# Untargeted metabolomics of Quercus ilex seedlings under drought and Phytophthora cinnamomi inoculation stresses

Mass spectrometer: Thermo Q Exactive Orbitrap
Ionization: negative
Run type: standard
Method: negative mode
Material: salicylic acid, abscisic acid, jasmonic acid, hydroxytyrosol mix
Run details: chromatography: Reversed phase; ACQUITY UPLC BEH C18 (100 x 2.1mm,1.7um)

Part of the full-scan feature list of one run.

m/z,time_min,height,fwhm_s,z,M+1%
112.4210,5.63,4.8e5,11,-,-
99.9255,5.63,2.9e5,11,-,-
248.9727,5.63,1.6e5,7,-,-
271.9289,5.63,1.2e5,26,-,-
368.8677,5.63,1.0e5,26,-,-
144.9430,5.63,9.5e4,62,-,-
118.9925,5.63,9.4e4,56,-,-
343.9053,5.63,9.2e4,26,-,-
113.0256,5.65,2.0e5,5,-,-
204.8881,5.65,1.1e5,69,-,-
268.8684,5.66,8.0e4,7,-,-
87.0086,5.67,4.8e5,59,-,-
113.0244,5.67,3.9e5,8,-,-
362.9018,5.67,1.0e5,26,-,-
182.8962,5.67,9.1e4,24,-,-
191.0559,5.67,8.6e4,37,-,-
342.8735,5.69,1.0e5,26,-,-
171.0660,5.70,3.4e5,15,-,-
332.8688,5.70,2.7e5,189,-,-
113.5575,5.70,2.2e5,11,-,-
185.0816,5.72,8.9e4,15,-,-
243.1233,5.73,1.2e5,5,-,-
396.8907,5.73,9.4e4,25,-,-
208.9345,5.73,7.5e4,17,-,-
248.9729,5.74,1.5e5,6,-,-
119.9075,5.74,1.4e5,27,-,-
334.8693,5.74,1.2e5,41,-,-
116.9328,5.74,1.1e5,6,-,-
520.8581,5.74,8.7e4,14,-,-
112.4205,5.76,6.5e5,3,-,-
113.5551,5.76,6.5e5,6,-,-
156.9295,5.76,1.0e5,31,-,-
112.9584,5.76,9.3e4,6,-,-
132.9423,5.76,8.5e4,44,-,-
103.0148,5.76,8.1e4,25,-,-
375.8772,5.77,1.4e5,24,-,-
399.8482,5.77,1.1e5,55,-,-
334.8969,5.77,9.6e4,16,-,-
246.8942,5.77,9.3e4,23,-,-
113.9844,5.77,9.1e4,4,-,-
143.9351,5.77,8.5e4,7,-,-
113.0108,5.78,1.6e5,7,-,-
141.0191,5.78,1.0e5,47,-,-
116.9240,5.78,9.3e4,24,-,-
128.9283,5.78,8.8e4,26,-,-
320.8896,5.78,8.8e4,5,-,-
375.8429,5.78,8.7e4,7,-,-
440.8882,5.78,8.7e4,15,-,-
253.9182,5.78,8.0e4,13,-,-
160.9353,5.80,3.6e5,29,-,-
112.9595,5.80,2.1e5,8,-,-
112.8488,5.80,1.3e5,9,-,-
299.9185,5.80,1.2e5,42,-,-
113.1217,5.80,1.2e5,6,-,-
113.0262,5.80,1.2e5,4,-,-
291.8828,5.80,1.0e5,72,-,-
192.9931,5.80,8.8e4,57,-,-
190.0143,5.80,7.9e4,14,-,-
380.8720,5.80,7.6e4,24,-,-
86.9863,5.80,7.5e4,16,-,-
129.9362,5.81,2.7e5,28,-,-
266.8819,5.81,2.0e5,74,-,-
248.9724,5.81,1.7e5,7,-,-
331.8608,5.81,1.4e5,34,-,-
300.9017,5.81,1.0e5,56,-,-
130.9835,5.81,9.5e4,28,-,-
113.0057,5.81,9.1e4,16,-,-
142.9959,5.81,8.4e4,24,-,-
309.8559,5.81,8.0e4,6,-,-
237.0766,5.82,1.4e5,3,-,-
300.9186,5.82,1.2e5,25,-,-
159.9389,5.82,9.2e4,27,-,-
213.9188,5.82,7.9e4,6,-,-
297.9001,5.82,7.7e4,19,-,-
362.9403,5.84,7.5e4,17,-,-
129.9756,5.85,3.4e5,56,-,-
372.9013,5.88,1.1e5,38,-,-
588.8967,5.88,8.1e4,6,-,-
93.0341,5.89,9.3e5,3,-,-
241.1079,5.89,4.0e5,3,-,-
99.9255,5.89,3.1e5,14,-,-
112.9964,5.89,2.0e5,4,-,-
227.0922,5.90,1.2e5,4,-,-
114.9916,5.90,8.8e4,15,-,-
376.9413,5.92,4.3e5,4,-,-
392.9575,5.92,3.6e5,4,-,-
220.9462,5.92,3.4e5,4,-,-
304.9362,5.92,3.4e5,5,-,-
355.8996,5.92,3.0e5,5,-,-
279.9511,5.92,2.4e5,4,-,-
417.9211,5.92,2.3e5,4,-,-
217.9520,5.92,2.0e5,4,-,-
286.9183,5.92,2.0e5,4,-,-
386.9404,5.92,1.8e5,5,-,-
414.9395,5.92,1.6e5,4,-,-
220.9764,5.92,1.4e5,3,-,-
306.9366,5.92,1.1e5,4,-,-
156.8946,5.92,9.3e4,72,-,-
188.9073,5.92,8.8e4,34,-,-
340.9860,5.93,9.0e5,4,-,-
